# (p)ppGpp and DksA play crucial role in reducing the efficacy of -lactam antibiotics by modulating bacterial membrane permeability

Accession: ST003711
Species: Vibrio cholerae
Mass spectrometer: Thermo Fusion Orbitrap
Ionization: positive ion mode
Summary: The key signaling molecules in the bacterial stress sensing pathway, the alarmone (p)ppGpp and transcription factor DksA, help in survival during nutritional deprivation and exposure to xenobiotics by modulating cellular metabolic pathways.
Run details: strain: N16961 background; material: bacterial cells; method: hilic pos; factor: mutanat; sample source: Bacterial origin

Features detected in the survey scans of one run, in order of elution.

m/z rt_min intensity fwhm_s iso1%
450.1024 2.82 9.4e3 7 -
434.1283 2.82 9.2e3 9 -
244.2635 2.82 9.0e3 12 -
864.5277 2.82 8.7e3 34 -
906.3869 2.82 8.1e3 28 -
863.5671 2.82 7.8e3 32 -
878.5051 2.82 6.7e3 30 -
421.6685 2.82 5.0e3 18 -
848.5541 2.82 4.9e3 28 -
199.2056 2.82 4.8e3 18 -
115.0754 2.82 4.7e3 37 -
186.0761 2.85 5.0e4 7 -
425.9522 2.85 3.1e4 7 -
336.0457 2.85 2.9e4 7 -
138.0550 2.85 2.7e4 7 -
409.9782 2.85 1.6e4 9 -
427.9498 2.85 1.5e4 7 -
501.8821 2.85 1.5e4 7 -
189.0734 2.85 1.4e4 16 -
483.9109 2.85 1.2e4 7 -
168.0656 2.85 1.0e4 7 -
205.0473 2.85 1.0e4 18 -
845.5959 2.85 9.9e3 32 -
866.5253 2.85 9.5e3 32 -
841.6015 2.85 8.8e3 32 -
820.6722 2.85 8.4e3 32 -
212.2373 2.85 7.9e3 7 -
839.6041 2.85 6.4e3 21 -
126.0663 2.88 3.0e4 27 -
162.0584 2.88 2.3e4 7 -
186.8283 2.88 2.1e4 35 -
202.1550 2.88 1.8e4 9 -
328.2232 2.88 1.2e4 19 -
813.7194 2.88 1.0e4 9 -
318.1913 2.88 1.0e4 42 -
415.2190 2.88 9.0e3 28 -
847.5929 2.88 7.4e3 30 -
392.2182 2.88 6.2e3 11 -
359.2290 2.91 5.2e4 9 16
291.0491 2.91 1.1e4 25 -
171.0279 2.91 8.6e3 21 -
558.4885 2.91 6.1e3 21 -
905.4260 2.91 5.8e3 25 -
271.8059 2.91 5.7e3 21 -
215.8446 2.91 4.7e3 11 -
296.0298 2.94 3.4e4 5 -
258.0740 2.94 2.2e4 5 -
290.2842 2.94 1.0e4 7 -
277.1156 2.94 9.7e3 7 -
231.1703 2.97 6.2e4 9 -
233.1496 2.97 5.9e4 9 -
304.1867 2.97 2.2e4 7 -
276.2535 2.97 5.5e3 27 -
263.1390 3.00 5.6e4 7 -
203.1391 3.00 5.2e4 7 -
150.1125 3.00 3.7e4 7 -
345.2133 3.00 3.5e4 9 -
284.3312 3.00 3.3e4 9 -
290.1711 3.00 3.3e4 7 -
331.1978 3.00 2.3e4 7 -
237.1095 3.00 2.2e4 12 -
274.1761 3.00 2.0e4 7 -
225.1234 3.00 1.9e4 5 -
330.2024 3.00 1.1e4 7 -
399.2603 3.00 1.1e4 7 -
112.0646 3.00 9.1e3 23 -
346.3104 3.00 8.0e3 7 -
412.3211 3.00 6.8e3 11 -
385.2447 3.00 6.4e3 7 -
187.1077 3.00 6.0e3 7 -
323.0389 3.03 6.3e4 5 -
229.1547 3.03 5.0e4 14 -
259.1653 3.03 4.6e4 7 -
153.0407 3.03 4.3e4 5 -
361.1394 3.03 3.9e4 5 -
223.9722 3.03 3.4e4 7 -
360.9948 3.03 3.3e4 5 -
189.1234 3.03 2.9e4 7 -
276.1554 3.03 2.6e4 7 -
246.1449 3.03 2.5e4 7 -
320.1816 3.03 2.1e4 7 -
272.1857 3.03 1.9e4 11 -
316.1755 3.03 1.8e4 9 -
396.1264 3.03 1.8e4 7 -
254.9669 3.03 1.7e4 11 -
201.9839 3.03 1.7e4 7 -
300.1919 3.03 1.7e4 7 -
346.2225 3.03 1.6e4 7 -
320.2432 3.03 1.3e4 11 -
294.1449 3.03 1.2e4 9 -
298.1158 3.03 1.2e4 11 -
306.1661 3.03 1.1e4 7 -
295.0457 3.03 9.9e3 7 -
148.0427 3.03 9.8e3 7 -
112.1203 3.03 9.7e3 16 -
402.2342 3.03 8.7e3 9 -
358.1373 3.03 7.8e3 9 -
132.1020 3.03 6.3e3 46 -
336.0712 3.03 6.2e3 14 -
69.0448 3.03 4.7e3 14 -
